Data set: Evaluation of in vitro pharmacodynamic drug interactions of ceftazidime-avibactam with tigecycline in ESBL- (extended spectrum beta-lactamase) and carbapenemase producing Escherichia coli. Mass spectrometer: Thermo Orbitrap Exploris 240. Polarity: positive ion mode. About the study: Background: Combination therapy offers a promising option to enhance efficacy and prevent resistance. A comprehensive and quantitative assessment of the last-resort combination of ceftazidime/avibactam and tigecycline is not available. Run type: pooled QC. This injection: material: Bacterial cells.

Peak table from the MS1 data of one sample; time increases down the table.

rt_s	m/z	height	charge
709	427.182	7.0e5	-
709	329.157	5.7e5	-
709	501.245	4.9e5	-
710	306.159	5.7e6	1
710	235.092	3.1e6	-
710	217.082	5.0e5	-
710	441.209	5.0e5	-
710	460.251	5.8e5	-
712	156.103	7.1e5	-
712	634.319	5.2e5	1
713	367.066	5.6e5	-
713	342.026	5.5e5	-
714	375.235	1.2e6	-
714	274.195	9.7e5	-
715	294.167	4.4e6	1
715	526.298	6.4e5	1
715	448.182	6.1e5	-
716	205.082	4.6e6	1
716	90.055	3.3e6	-
716	157.074	2.7e6	1
716	156.072	2.4e6	-
716	163.071	1.5e6	-
716	187.071	9.1e5	-
716	156.050	6.2e5	-
716	253.121	5.4e5	-
717	275.184	2.6e6	1
717	70.064	9.8e5	-
717	95.060	5.5e5	-
718	411.217	4.6e6	2
718	235.119	3.8e6	1
718	274.197	1.1e6	-
718	254.127	9.3e5	-
718	115.088	6.5e5	-
718	821.425	6.2e5	1
719	175.144	3.2e6	1
719	178.059	6.2e5	-
720	331.234	9.2e5	-
720	498.303	9.2e5	1
721	246.174	2.7e6	-
721	86.096	2.4e6	-
721	72.081	1.8e6	-
721	469.276	1.1e6	1
721	414.271	7.9e5	1
721	246.194	6.8e5	-
721	204.098	5.2e5	-
722	70.065	2.7e6	1
723	247.178	4.0e6	1
723	84.079	1.2e6	-
723	84.081	1.1e6	-
723	61.546	7.7e5	-
723	228.171	6.0e5	-
723	511.335	5.2e5	1
723	362.156	4.4e6	1
723	166.086	3.9e6	-
723	129.102	1.9e6	1
723	643.340	1.7e6	1
723	84.080	8.1e5	-
724	479.224	8.3e5	1
726	299.100	5.0e6	1
726	86.096	2.7e6	-
726	423.224	1.1e6	1
727	118.086	2.6e6	-
727	341.218	1.7e6	1
727	259.092	1.6e6	1
727	187.071	7.0e5	-
727	574.319	5.3e5	1
729	226.082	3.5e6	1
729	446.261	1.1e6	1
730	303.202	5.6e6	1
730	136.589	8.8e5	-
730	182.092	6.1e5	-
731	314.182	6.0e5	2
731	267.109	5.2e5	-
732	528.288	6.6e5	1
732	407.697	6.1e5	2
732	586.318	5.7e5	1
732	425.262	5.3e5	1
733	558.252	8.0e5	-
734	317.218	4.1e6	1
734	86.096	2.6e6	-
734	449.188	7.4e5	1
734	328.185	1.2e6	2
734	373.172	1.1e6	1
734	497.259	7.4e5	2
734	333.192	5.5e5	1
735	436.208	2.7e6	2
735	72.081	2.0e6	1
737	72.079	1.2e6	1
737	361.219	6.0e5	-
738	547.367	4.0e6	1
738	400.230	3.9e6	1
738	217.082	1.6e6	-
738	68.547	8.7e5	-
738	296.169	6.0e5	-
738	234.108	5.8e5	-
738	175.119	5.7e5	-
739	257.075	6.1e5	-
740	166.086	3.8e6	-
740	86.096	2.5e6	-
741	274.200	1.0e6	-
